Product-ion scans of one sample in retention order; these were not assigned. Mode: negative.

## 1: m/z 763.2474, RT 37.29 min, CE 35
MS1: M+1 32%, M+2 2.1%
BEGIN PEAKS
- 361.2057|999
- 362.1720|921
- 746.2391|846
- 724.2776|433
- 736.8763|236
- 720.9559|211
- 718.3788|191
- 684.6514|171
- 733.7849|121
- 583.5412|104
- 726.3649|101
- 588.1857|98
- 547.3671|97
- 719.4990|94
- 612.5380|94
- 389.1771|91
- 641.7071|75
- 447.3397|71
END PEAKS

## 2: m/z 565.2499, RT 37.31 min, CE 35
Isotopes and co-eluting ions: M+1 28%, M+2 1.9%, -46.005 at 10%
BEGIN PEAKS
- 519.3953|999
- 389.3347|397
- 547.2808|217
- 503.2313|70
- 521.2562|56
- 517.1451|33
- 293.1326|32
- 403.0601|23
- 445.3929|22
- 485.4744|19
- 420.9421|18
- 479.5580|17
- 442.9328|17
- 535.2524|17
- 357.2761|16
- 477.3300|16
- 503.8456|14
- 269.2541|14
END PEAKS

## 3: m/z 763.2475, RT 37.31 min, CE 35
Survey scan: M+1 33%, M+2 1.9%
BEGIN PEAKS
- 361.3344|999
- 362.3459|270
- 746.3979|234
- 745.5864|230
- 719.8051|213
- 649.0652|132
- 330.8053|108
- 747.2270|90
- 602.3198|87
- 381.3989|82
- 744.3675|71
- 564.6525|67
- 584.2808|62
- 391.2872|61
- 421.4026|61
- 611.7537|60
- 443.4105|51
- 254.3020|51
END PEAKS

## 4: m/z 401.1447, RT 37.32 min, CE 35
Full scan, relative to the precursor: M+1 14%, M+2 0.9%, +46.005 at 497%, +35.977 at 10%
BEGIN PEAKS
- 269.1294|999
- 270.1773|256
- 160.9522|227
- 293.1252|82
- 233.1285|77
- 124.9856|31
- 161.9930|31
- 234.1164|19
- 294.1986|16
- 149.0874|12
- 143.0610|12
- 159.1198|12
- 130.9715|12
END PEAKS

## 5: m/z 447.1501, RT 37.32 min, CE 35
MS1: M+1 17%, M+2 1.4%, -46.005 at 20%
BEGIN PEAKS
- 403.2176|999
- 402.3044|315
- 401.2366|128
- 431.2400|12
- 317.1935|12
- 361.3529|11
END PEAKS

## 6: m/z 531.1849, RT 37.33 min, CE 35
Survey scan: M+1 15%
BEGIN PEAKS
- 401.3291|999
- 443.3149|518
- 513.2380|512
- 487.2405|355
- 485.1277|344
- 403.4027|275
- 433.3332|205
- 489.2127|196
- 445.2656|175
- 257.1618|170
- 383.0894|162
- 355.2244|150
- 399.3164|132
- 447.0404|128
- 474.9952|128
- 317.0853|127
- 167.0101|113
- 275.3271|103
END PEAKS

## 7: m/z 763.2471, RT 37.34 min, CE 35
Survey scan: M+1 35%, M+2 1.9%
BEGIN PEAKS
- 361.2148|999
- 362.2341|628
- 745.5539|543
- 746.4515|328
- 689.7468|257
- 747.2912|227
- 550.3874|220
- 720.4020|188
- 688.9587|151
- 433.5071|128
- 716.5704|112
- 574.3973|104
- 719.3769|87
- 702.0935|84
- 569.6153|82
- 338.1296|81
- 304.1223|78
- 587.3631|76
END PEAKS

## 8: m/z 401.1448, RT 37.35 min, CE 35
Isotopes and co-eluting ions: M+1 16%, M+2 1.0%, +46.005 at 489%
BEGIN PEAKS
- 269.0834|999
- 270.2149|240
- 160.9347|210
- 293.0758|92
- 233.0948|86
- 161.9746|35
- 125.0074|35
- 191.0646|22
- 148.9054|17
- 159.0372|16
- 234.1720|15
- 294.1239|14
- 143.0590|11
- 131.0614|11
END PEAKS

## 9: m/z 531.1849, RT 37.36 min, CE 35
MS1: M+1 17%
BEGIN PEAKS
- 401.1775|999
- 485.2568|739
- 443.3483|664
- 403.2838|637
- 501.2901|380
- 487.1572|340
- 489.4190|302
- 513.2993|294
- 377.1935|260
- 467.7126|237
- 471.3660|189
- 495.0995|179
- 492.8945|177
- 389.1423|169
- 409.2887|154
- 255.2038|140
- 451.3937|131
- 455.2766|121
END PEAKS

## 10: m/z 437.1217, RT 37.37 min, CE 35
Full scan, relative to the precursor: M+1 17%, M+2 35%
BEGIN PEAKS
- 401.2566|999
- 357.1583|17
- 418.4140|13
- 419.2775|10
- 391.4586|10
END PEAKS

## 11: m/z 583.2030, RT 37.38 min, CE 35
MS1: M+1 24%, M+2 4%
BEGIN PEAKS
- 375.1138|999
- 536.6782|190
- 327.1338|148
- 537.4410|66
- 421.3626|58
- 245.2994|26
- 564.5723|22
- 462.1376|21
- 415.3824|19
- 539.3315|17
- 407.3417|13
- 195.1139|12
END PEAKS

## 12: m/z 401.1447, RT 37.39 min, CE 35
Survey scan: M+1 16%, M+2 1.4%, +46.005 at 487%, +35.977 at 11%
BEGIN PEAKS
- 269.0990|999
- 270.1268|230
- 161.0604|225
- 233.1151|77
- 293.1211|74
- 124.9883|33
- 162.0529|28
- 294.2402|20
- 191.0456|20
- 234.0755|15
- 148.9145|15
- 143.0604|13
- 130.9851|11
END PEAKS

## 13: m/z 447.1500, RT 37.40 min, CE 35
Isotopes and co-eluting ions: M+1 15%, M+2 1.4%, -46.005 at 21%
BEGIN PEAKS
- 403.2884|999
- 402.3475|321
- 401.3709|120
- 207.1026|36
- 405.1862|25
- 431.1886|14
- 287.2477|12
- 317.2230|11
- 242.8127|11
- 355.3290|11
END PEAKS

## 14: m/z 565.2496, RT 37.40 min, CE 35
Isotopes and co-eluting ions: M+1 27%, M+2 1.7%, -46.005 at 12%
BEGIN PEAKS
- 520.4791|999
- 519.8437|179
- 390.3277|139
- 504.4771|111
- 389.3768|91
- 528.2348|39
- 548.3384|35
- 522.0453|33
- 480.1713|30
- 425.2078|26
- 506.1338|24
- 444.1947|22
- 417.3847|21
- 549.4963|21
- 530.1817|21
- 478.1389|21
- 237.1589|17
- 544.0407|16
END PEAKS

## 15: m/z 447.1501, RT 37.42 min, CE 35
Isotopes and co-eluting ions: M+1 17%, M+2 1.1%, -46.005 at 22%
BEGIN PEAKS
- 401.2371|999
END PEAKS

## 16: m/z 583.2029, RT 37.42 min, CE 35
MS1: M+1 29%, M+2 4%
BEGIN PEAKS
- 375.1114|999
- 536.8350|214
- 327.1441|189
- 195.0540|14
END PEAKS

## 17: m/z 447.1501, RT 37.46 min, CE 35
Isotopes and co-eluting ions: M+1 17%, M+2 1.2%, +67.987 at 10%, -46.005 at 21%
BEGIN PEAKS
- 401.2146|999
END PEAKS

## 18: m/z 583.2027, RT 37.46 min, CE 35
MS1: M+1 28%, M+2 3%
BEGIN PEAKS
- 375.0726|999
- 536.8469|226
- 327.2241|165
- 195.1238|10
END PEAKS

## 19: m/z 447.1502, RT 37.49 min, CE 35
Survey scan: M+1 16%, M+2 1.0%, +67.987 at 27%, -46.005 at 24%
BEGIN PEAKS
- 401.2288|999
END PEAKS

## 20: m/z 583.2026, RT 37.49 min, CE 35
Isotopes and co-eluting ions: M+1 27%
BEGIN PEAKS
- 375.0988|999
- 376.1962|905
- 537.8911|300
- 536.7975|271
- 328.2255|188
- 327.1904|126
- 194.9921|20
- 459.5611|12
- 539.5294|10
END PEAKS

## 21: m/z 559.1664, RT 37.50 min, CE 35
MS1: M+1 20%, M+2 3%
BEGIN PEAKS
- 431.1786|999
- 413.2396|71
- 421.2542|67
- 513.1878|34
END PEAKS

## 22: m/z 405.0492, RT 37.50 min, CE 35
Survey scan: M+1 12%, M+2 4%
BEGIN PEAKS
- 240.9870|999
END PEAKS

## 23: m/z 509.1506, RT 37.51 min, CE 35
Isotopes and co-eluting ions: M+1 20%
BEGIN PEAKS
- 463.2433|999
- 465.2375|791
- 462.5199|107
- 255.1165|18
- 490.6502|14
- 491.3570|13
END PEAKS

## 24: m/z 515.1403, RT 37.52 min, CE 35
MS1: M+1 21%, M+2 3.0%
BEGIN PEAKS
- 337.2177|999
- 177.0497|840
- 497.2698|821
- 192.9579|586
- 339.1890|505
- 471.2804|438
- 172.9573|270
- 175.0056|241
- 214.9702|217
- 217.1051|172
- 277.2058|169
- 353.2851|152
- 355.2028|119
- 235.0277|117
- 341.2133|113
- 453.3036|89
- 259.0220|51
- 156.9221|44
END PEAKS

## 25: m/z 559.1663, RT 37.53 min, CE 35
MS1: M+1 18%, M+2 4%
BEGIN PEAKS
- 431.1801|999
- 413.2382|67
- 421.3248|52
- 299.2500|17
- 515.2459|16
- 513.2484|14
- 541.2146|12
- 293.2257|10
END PEAKS

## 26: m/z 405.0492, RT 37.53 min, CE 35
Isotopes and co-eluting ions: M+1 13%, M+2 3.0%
BEGIN PEAKS
- 240.9931|999
END PEAKS

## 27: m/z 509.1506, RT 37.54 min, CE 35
BEGIN PEAKS
- 463.3251|999
- 465.2382|724
- 255.1183|20
- 491.2646|19
- 339.1841|11
END PEAKS

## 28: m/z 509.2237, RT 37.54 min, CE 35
BEGIN PEAKS
- 463.2665|999
- 465.2868|597
END PEAKS

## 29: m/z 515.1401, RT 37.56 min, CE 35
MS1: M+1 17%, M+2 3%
BEGIN PEAKS
- 497.2269|999
- 337.1460|896
- 176.9654|636
- 339.1853|487
- 471.2311|481
- 193.0732|449
- 175.0060|414
- 173.0856|246
- 215.2198|182
- 234.9028|142
- 195.1499|135
- 355.2015|133
- 217.0464|112
- 353.3522|81
- 289.2404|79
- 155.0675|79
- 158.8788|76
- 352.7505|74
END PEAKS

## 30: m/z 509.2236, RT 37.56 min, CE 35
BEGIN PEAKS
- 463.2877|999
- 465.3408|495
END PEAKS

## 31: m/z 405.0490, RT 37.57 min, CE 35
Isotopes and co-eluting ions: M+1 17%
BEGIN PEAKS
- 240.9848|999
END PEAKS

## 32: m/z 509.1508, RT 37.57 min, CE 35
BEGIN PEAKS
- 463.2843|999
- 465.2414|611
END PEAKS

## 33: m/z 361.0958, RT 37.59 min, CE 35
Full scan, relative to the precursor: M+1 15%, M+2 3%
BEGIN PEAKS
- 281.1582|999
- 237.2199|248
- 317.2387|115
- 343.2845|34
- 219.1757|24
- 171.1347|22
- 122.9964|11
- 207.1656|11
END PEAKS

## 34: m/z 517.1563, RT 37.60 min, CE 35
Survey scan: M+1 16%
BEGIN PEAKS
- 341.2833|999
- 473.3489|873
- 485.2655|172
- 499.4328|168
- 179.1141|151
- 337.1160|106
- 401.2304|103
- 163.9660|102
- 455.3366|102
- 359.3624|87
- 327.0978|80
- 205.1136|80
- 293.1257|60
- 319.0759|51
- 233.1357|45
- 498.5433|43
- 175.0863|36
- 177.0785|32
END PEAKS

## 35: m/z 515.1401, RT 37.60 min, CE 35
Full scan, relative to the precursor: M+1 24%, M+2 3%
BEGIN PEAKS
- 176.9906|999
- 497.1245|919
- 337.2006|540
- 471.2899|445
- 193.1120|345
- 339.0801|302
- 175.0182|265
- 215.0491|253
- 173.0245|208
- 355.1786|139
- 235.1333|109
- 277.0190|84
- 199.1762|82
- 250.8083|82
- 443.1046|68
- 336.2469|63
- 217.0249|61
- 273.1949|54
END PEAKS

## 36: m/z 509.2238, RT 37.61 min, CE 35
BEGIN PEAKS
- 463.2896|999
- 465.2595|575
- 491.4136|13
- 339.1359|12
END PEAKS

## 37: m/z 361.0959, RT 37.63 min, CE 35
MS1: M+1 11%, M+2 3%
BEGIN PEAKS
- 281.2332|999
- 237.1006|286
- 317.1552|124
- 343.2567|45
- 219.0976|23
- 171.1364|21
- 201.0663|19
- 123.0212|14
- 207.2128|11
END PEAKS

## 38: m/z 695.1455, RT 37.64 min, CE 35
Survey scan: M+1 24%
BEGIN PEAKS
- 651.3554|999
- 489.2930|332
- 650.7056|137
- 531.1946|59
- 677.3182|33
- 561.2092|16
- 518.9648|16
- 633.2850|13
- 421.1121|10
END PEAKS

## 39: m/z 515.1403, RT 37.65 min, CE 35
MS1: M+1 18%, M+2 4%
BEGIN PEAKS
- 341.2968|999
- 473.3246|724
- 337.1271|375
- 485.2765|315
- 179.1296|258
- 163.9889|222
- 499.2392|220
- 205.1310|193
- 327.1103|126
- 355.2363|121
- 293.1157|114
- 359.4264|110
- 319.2187|98
- 441.3267|87
- 369.1824|84
- 455.3973|72
- 481.4658|62
- 277.0980|58
END PEAKS

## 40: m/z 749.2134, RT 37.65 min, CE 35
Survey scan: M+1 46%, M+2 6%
BEGIN PEAKS
- 705.3264|999
- 543.2135|309
- 731.1705|112
- 361.0764|85
- 586.3891|41
- 687.2946|28
- 591.1311|28
- 305.0233|26
- 380.8022|25
- 526.8527|24
- 391.9196|21
- 716.9358|19
- 483.0755|19
- 404.9347|19
- 242.8443|19
- 423.3566|18
- 220.8933|17
- 542.2360|16
END PEAKS

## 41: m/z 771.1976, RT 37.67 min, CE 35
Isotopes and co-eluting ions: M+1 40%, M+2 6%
BEGIN PEAKS
- 608.2272|999
- 609.2271|406
- 607.3731|360
- 753.2346|163
- 724.8599|144
- 727.3869|129
- 563.4715|126
- 707.3964|76
- 683.3154|63
- 709.2795|57
- 762.7952|54
- 570.3587|46
- 485.3237|44
- 752.2599|43
- 665.2499|40
- 522.3948|39
- 650.1810|39
- 556.2142|38
END PEAKS

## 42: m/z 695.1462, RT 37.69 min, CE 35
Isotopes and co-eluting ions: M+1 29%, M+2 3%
BEGIN PEAKS
- 651.2372|999
- 489.2156|203
- 677.3689|20
- 561.2583|12
- 531.3658|12
- 364.3160|10
END PEAKS

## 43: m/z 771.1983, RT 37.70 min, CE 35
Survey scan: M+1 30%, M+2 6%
BEGIN PEAKS
- 608.3602|999
- 725.0986|577
- 607.5886|490
- 753.2949|334
- 609.2949|281
- 563.3199|211
- 748.7538|181
- 727.1092|116
- 751.3917|107
- 383.2526|98
- 727.8198|75
- 605.3808|71
- 675.2051|67
- 681.7250|55
- 752.3419|52
- 582.4138|51
- 655.1756|51
- 685.1097|50
END PEAKS

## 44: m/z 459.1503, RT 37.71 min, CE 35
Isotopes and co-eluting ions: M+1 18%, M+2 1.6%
BEGIN PEAKS
- 441.2290|999
- 399.2785|672
- 175.0046|365
- 173.0424|331
- 442.2932|295
- 400.2880|222
- 157.0057|143
- 341.1772|137
- 193.0194|127
- 214.9207|104
- 191.1087|99
- 337.1390|57
- 176.1349|41
- 131.0133|37
- 424.3756|34
- 423.4617|28
- 418.1700|28
- 235.1559|27
END PEAKS

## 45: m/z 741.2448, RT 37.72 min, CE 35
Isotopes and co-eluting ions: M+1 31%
BEGIN PEAKS
- 533.2851|999
- 697.3754|288
- 711.5294|189
- 694.6716|65
- 722.5952|40
- 619.2868|34
- 361.2855|28
- 611.4875|28
- 651.3111|25
- 579.3090|25
- 643.4752|24
- 627.2033|21
- 663.1461|21
- 601.0026|15
- 637.3104|15
- 538.1735|14
- 709.5554|13
- 411.1788|13
END PEAKS

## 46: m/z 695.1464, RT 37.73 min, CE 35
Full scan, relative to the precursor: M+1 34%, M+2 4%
BEGIN PEAKS
- 651.1903|999
- 489.3055|296
- 531.1663|37
- 677.1655|34
- 555.0145|19
- 651.8383|18
- 573.0404|17
- 633.1290|15
- 675.9547|11
END PEAKS

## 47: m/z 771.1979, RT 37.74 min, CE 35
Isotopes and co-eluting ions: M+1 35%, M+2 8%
BEGIN PEAKS
- 608.2148|999
- 563.2580|335
- 609.3207|297
- 725.1409|214
- 607.2105|203
- 727.3804|167
- 447.1093|159
- 753.4225|88
- 557.0427|64
- 388.8652|62
- 752.8191|59
- 408.9935|57
- 650.2009|55
- 440.3621|49
- 394.0663|43
- 459.2540|42
- 693.7002|40
- 683.2658|39
END PEAKS

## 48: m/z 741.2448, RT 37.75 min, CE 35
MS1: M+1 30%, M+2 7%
BEGIN PEAKS
- 533.2908|999
- 697.3794|243
- 711.5181|167
- 694.6655|102
- 723.3087|40
- 579.4457|24
- 653.0792|23
- 624.6207|20
- 678.5675|15
- 695.5146|15
- 704.5994|14
- 665.3009|13
END PEAKS

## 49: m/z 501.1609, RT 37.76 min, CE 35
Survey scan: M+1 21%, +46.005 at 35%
BEGIN PEAKS
- 262.9026|999
- 179.0391|700
- 221.0537|655
- 177.0837|434
- 159.0817|302
- 381.2434|277
- 339.2384|200
- 201.0771|175
- 483.2296|170
- 243.0885|136
- 457.3332|126
- 193.0471|106
- 174.9672|101
- 160.9850|96
- 421.2253|87
- 261.1737|77
- 322.9849|69
- 454.9453|65
END PEAKS

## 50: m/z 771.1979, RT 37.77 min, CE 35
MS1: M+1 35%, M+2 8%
BEGIN PEAKS
- 610.4487|999
- 396.1653|802
- 703.3017|650
- 708.4915|647
- 650.1420|541
- 728.2816|526
- 754.3773|412
- 574.2644|380
- 337.3746|364
- 565.5235|326
- 727.3851|306
- 665.9256|300
- 355.1822|292
- 564.2493|286
- 596.2007|274
- 461.7919|252
- 725.8704|246
- 429.5054|242
END PEAKS

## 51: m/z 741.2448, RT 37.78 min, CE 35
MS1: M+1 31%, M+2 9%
BEGIN PEAKS
- 533.2048|999
- 697.2503|395
- 711.5330|140
- 694.9281|85
- 723.3849|35
- 593.1105|29
- 694.1749|23
- 371.3372|22
- 693.0475|19
- 681.5599|19
- 679.0454|19
- 607.5424|17
- 603.5405|13
- 733.6699|13
- 456.2864|12
- 611.4545|12
- 373.3056|12
- 564.8570|10
END PEAKS

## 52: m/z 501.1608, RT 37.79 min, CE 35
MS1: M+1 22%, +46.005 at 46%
BEGIN PEAKS
- 262.9216|999
- 221.1662|687
- 179.0275|656
- 177.1064|469
- 159.0550|378
- 381.1268|367
- 201.0423|243
- 219.0815|200
- 243.1018|153
- 161.1273|147
- 339.2152|135
- 175.1348|129
- 483.2858|120
- 457.1625|118
- 261.1356|111
- 193.0713|101
- 445.2392|78
- 172.9031|70
END PEAKS

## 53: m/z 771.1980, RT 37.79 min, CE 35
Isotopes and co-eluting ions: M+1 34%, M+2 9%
BEGIN PEAKS
- 609.2849|999
- 725.9650|871
- 608.2300|830
- 610.2486|718
- 396.2010|543
- 540.2969|491
- 754.4123|369
- 753.1002|369
- 589.5716|323
- 762.9699|287
- 727.6692|233
- 564.4287|210
- 673.5828|207
- 665.5986|184
- 641.3666|181
- 752.3483|167
- 728.8919|166
- 607.1190|162
END PEAKS

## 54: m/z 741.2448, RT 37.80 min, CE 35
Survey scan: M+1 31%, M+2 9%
BEGIN PEAKS
- 534.2481|999
- 533.4066|585
- 698.3301|461
- 711.3727|156
- 695.9562|135
- 613.1801|100
- 712.6914|94
- 724.5435|72
- 509.6216|56
- 610.0295|56
- 550.0526|42
- 719.9489|39
- 699.5303|36
- 486.2881|35
- 662.3544|31
- 580.1926|30
- 546.3074|24
- 572.1459|22
END PEAKS

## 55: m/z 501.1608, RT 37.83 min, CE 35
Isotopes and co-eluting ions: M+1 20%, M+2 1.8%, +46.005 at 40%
BEGIN PEAKS
- 262.8476|999
- 178.9961|899
- 221.1364|771
- 177.0942|405
- 381.2274|369
- 159.0697|358
- 201.0439|265
- 160.9552|242
- 445.1746|189
- 243.0859|134
- 483.2454|126
- 218.9396|122
- 199.2453|122
- 235.1036|88
- 143.0854|74
- 230.9240|71
- 339.1430|69
- 217.1600|68
END PEAKS

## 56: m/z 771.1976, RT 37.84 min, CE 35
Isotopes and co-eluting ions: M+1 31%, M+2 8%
BEGIN PEAKS
- 726.1006|999
- 727.6618|420
- 610.4000|416
- 396.1561|327
- 564.2395|262
- 753.7783|236
- 754.3986|193
- 609.3152|180
- 485.2256|180
- 580.3956|117
- 608.2753|113
- 755.1547|98
- 337.1293|93
- 563.5833|90
- 684.1467|88
- 435.0542|84
- 446.1030|82
- 715.6766|66
END PEAKS

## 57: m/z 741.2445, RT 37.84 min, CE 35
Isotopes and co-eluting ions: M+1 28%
BEGIN PEAKS
- 534.3681|999
- 698.1182|353
- 724.0927|287
- 533.3257|253
- 711.6295|173
- 712.5836|120
- 695.6191|84
- 698.7854|63
- 579.4424|61
- 472.7591|55
- 732.9973|54
- 706.0223|44
- 693.4918|44
- 482.3462|37
- 722.4122|35
- 566.3999|32
- 621.5853|31
- 650.4420|29
END PEAKS

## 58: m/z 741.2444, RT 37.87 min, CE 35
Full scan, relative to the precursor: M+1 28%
BEGIN PEAKS
- 534.3172|999
- 533.2698|633
- 711.3417|163
- 698.3099|147
- 697.5386|119
- 695.5847|113
- 525.0906|51
- 544.2606|51
- 705.5428|46
- 594.3744|33
- 723.4027|30
- 706.4493|30
- 502.0566|29
- 680.4794|29
- 654.7518|26
- 433.4478|26
- 724.8049|24
- 566.2496|23
END PEAKS

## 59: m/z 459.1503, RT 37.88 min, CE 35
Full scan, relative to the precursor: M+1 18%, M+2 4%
BEGIN PEAKS
- 441.1830|999
- 399.2440|763
- 174.9421|430
- 173.0895|322
- 417.3252|290
- 341.2895|157
- 337.1224|154
- 156.9786|152
- 215.0087|146
- 293.0464|114
- 415.4023|101
- 423.3022|94
- 315.0754|75
- 193.0777|66
- 370.9925|66
- 191.0380|65
- 413.4952|64
- 361.1731|51
END PEAKS

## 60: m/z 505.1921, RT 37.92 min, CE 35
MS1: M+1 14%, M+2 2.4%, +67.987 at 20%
BEGIN PEAKS
- 343.2524|999
- 345.2603|277
- 487.3556|244
- 361.2740|114
- 459.2890|71
- 221.1183|57
- 385.3321|43
- 325.2712|30
- 181.0465|29
- 357.2322|21
- 161.0497|21
- 461.3228|17
- 163.1356|16
- 327.2359|14
- 403.2757|14
- 193.0164|12
END PEAKS

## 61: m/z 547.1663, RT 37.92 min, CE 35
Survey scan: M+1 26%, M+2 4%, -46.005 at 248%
BEGIN PEAKS
- 515.2394|999
- 209.1346|931
- 357.3630|654
- 194.0151|435
- 178.9991|253
- 337.1261|248
- 529.1946|143
- 319.2117|99
- 161.1101|74
- 339.3254|72
- 277.1281|64
- 195.1240|63
- 479.1636|58
- 216.9617|55
- 487.2676|51
- 427.1238|46
- 399.2692|45
- 501.3290|44
END PEAKS

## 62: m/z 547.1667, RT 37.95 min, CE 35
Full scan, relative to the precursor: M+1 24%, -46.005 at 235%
BEGIN PEAKS
- 515.3513|999
- 209.1136|927
- 357.2720|434
- 194.0295|329
- 337.1172|191
- 179.0194|187
- 471.3253|141
- 529.1340|124
- 339.1178|87
- 277.0306|86
- 399.2627|82
- 161.0491|78
- 514.7274|78
- 195.0789|72
- 319.2047|66
- 485.2702|50
- 487.2159|49
- 217.0276|46
END PEAKS

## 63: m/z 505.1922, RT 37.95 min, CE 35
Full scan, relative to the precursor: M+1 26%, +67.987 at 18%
BEGIN PEAKS
- 343.2290|999
- 345.1872|278
- 487.3684|204
- 361.3109|91
- 459.2372|55
- 221.1153|48
- 325.1971|47
- 183.1172|26
- 385.3172|21
- 344.3130|21
- 357.2674|20
- 341.1322|19
- 327.1555|18
- 181.1676|16
- 161.0202|16
- 179.1036|16
- 461.0792|14
- 193.0053|14
END PEAKS

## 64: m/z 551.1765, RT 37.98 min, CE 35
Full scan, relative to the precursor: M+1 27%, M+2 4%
BEGIN PEAKS
- 389.1707|999
- 341.2188|173
- 192.9960|108
- 327.1164|32
- 471.3754|32
- 195.1158|23
- 353.3039|16
- 533.2382|13
- 371.0755|11
END PEAKS

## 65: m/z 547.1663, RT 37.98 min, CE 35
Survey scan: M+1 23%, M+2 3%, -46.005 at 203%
BEGIN PEAKS
- 515.3063|999
- 209.1044|833
- 357.1563|490
- 194.1020|417
- 337.2090|229
- 179.0505|165
- 471.3271|110
- 339.1683|101
- 529.3817|100
- 195.1611|76
- 427.2855|60
- 319.1624|56
- 277.1600|44
- 487.1217|43
- 300.9639|42
- 528.7751|40
- 371.2075|38
- 439.2498|34
END PEAKS

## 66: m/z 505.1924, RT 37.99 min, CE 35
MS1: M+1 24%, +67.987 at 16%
BEGIN PEAKS
- 343.1627|999
- 345.2216|283
- 487.2787|213
- 361.2788|90
- 221.1503|55
- 357.2487|48
- 325.1384|40
- 459.1003|35
- 341.2184|22
- 183.0413|22
- 161.1170|21
- 163.1380|20
- 178.9868|18
- 344.1240|15
- 461.2592|12
- 235.1743|11
- 384.9185|11
- 403.3277|11
END PEAKS

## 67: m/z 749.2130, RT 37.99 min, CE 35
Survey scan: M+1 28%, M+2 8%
BEGIN PEAKS
- 705.2606|999
- 543.3835|11
END PEAKS

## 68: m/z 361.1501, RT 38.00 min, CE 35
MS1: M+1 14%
BEGIN PEAKS
- 343.2677|999
- 281.1857|218
- 183.0609|191
- 223.1063|188
- 199.0786|182
- 181.1261|123
- 237.2479|86
- 241.0015|82
- 137.0421|55
- 179.1670|47
- 155.0576|33
- 253.1328|31
- 169.0036|30
- 317.2333|28
- 289.1850|27
- 138.9921|21
- 161.0904|20
- 143.0158|20
END PEAKS

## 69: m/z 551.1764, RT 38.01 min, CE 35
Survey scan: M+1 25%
BEGIN PEAKS
- 389.1140|999
- 341.2649|188
- 193.1282|97
- 195.1518|45
- 431.2059|13
- 327.2624|13
- 471.3442|11
END PEAKS

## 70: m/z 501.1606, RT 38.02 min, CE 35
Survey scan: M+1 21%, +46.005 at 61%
BEGIN PEAKS
- 341.1800|999
- 359.2981|316
- 343.2607|249
- 221.0746|232
- 161.0042|207
- 459.3850|153
- 193.0845|149
- 262.7938|143
- 179.0759|128
- 235.0985|73
- 457.3225|67
- 413.3109|47
- 263.9178|45
- 177.0597|41
- 484.4090|39
- 222.1565|38
- 485.4508|35
- 337.3268|32
END PEAKS

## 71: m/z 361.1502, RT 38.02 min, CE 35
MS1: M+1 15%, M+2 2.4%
BEGIN PEAKS
- 343.2568|999
- 199.1076|201
- 281.2054|199
- 183.1427|178
- 223.1515|138
- 181.0122|103
- 241.0138|86
- 179.1360|49
- 237.2061|48
- 137.0912|46
- 169.0734|44
- 317.1396|35
- 289.1591|30
- 139.0797|27
- 160.9702|21
- 253.2429|20
- 314.7813|19
- 269.0761|15
END PEAKS

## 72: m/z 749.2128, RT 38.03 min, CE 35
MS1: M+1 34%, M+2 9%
BEGIN PEAKS
- 705.2617|999
- 543.4046|16
- 701.4277|11
END PEAKS

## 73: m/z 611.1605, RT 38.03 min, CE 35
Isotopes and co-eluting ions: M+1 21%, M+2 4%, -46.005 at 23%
BEGIN PEAKS
- 567.3670|999
- 593.2791|166
- 273.1132|143
- 419.1983|102
- 435.1331|99
- 579.2987|92
- 461.2350|81
- 565.1443|52
- 477.4224|52
- 335.2266|50
- 286.9722|45
- 592.5132|44
- 449.3900|32
- 480.4565|30
- 487.3495|29
- 491.1304|29
- 551.2362|29
- 550.2922|27
END PEAKS

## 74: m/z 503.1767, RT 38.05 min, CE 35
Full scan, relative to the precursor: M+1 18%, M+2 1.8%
BEGIN PEAKS
- 341.2661|999
- 221.1514|230
- 359.2437|217
- 343.2526|205
- 178.9958|175
- 459.3075|116
- 161.0789|113
- 262.8866|99
- 413.2629|79
- 192.9258|78
- 323.0305|64
- 457.1627|63
- 235.0671|51
- 485.2008|46
- 383.1967|42
- 315.2460|42
- 203.2554|27
- 385.1261|24
END PEAKS

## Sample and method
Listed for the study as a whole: Petroselinum crispum, blank sample
Instrument: LTQ-FT (Thermo Fisher Scientific)
Sample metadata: organism: Petroselinum crispum; treatment: cultivation shelf grown, 15N labeled; tissue: root; cultivar: Paramount
Title: LC-MS analysis of parsley
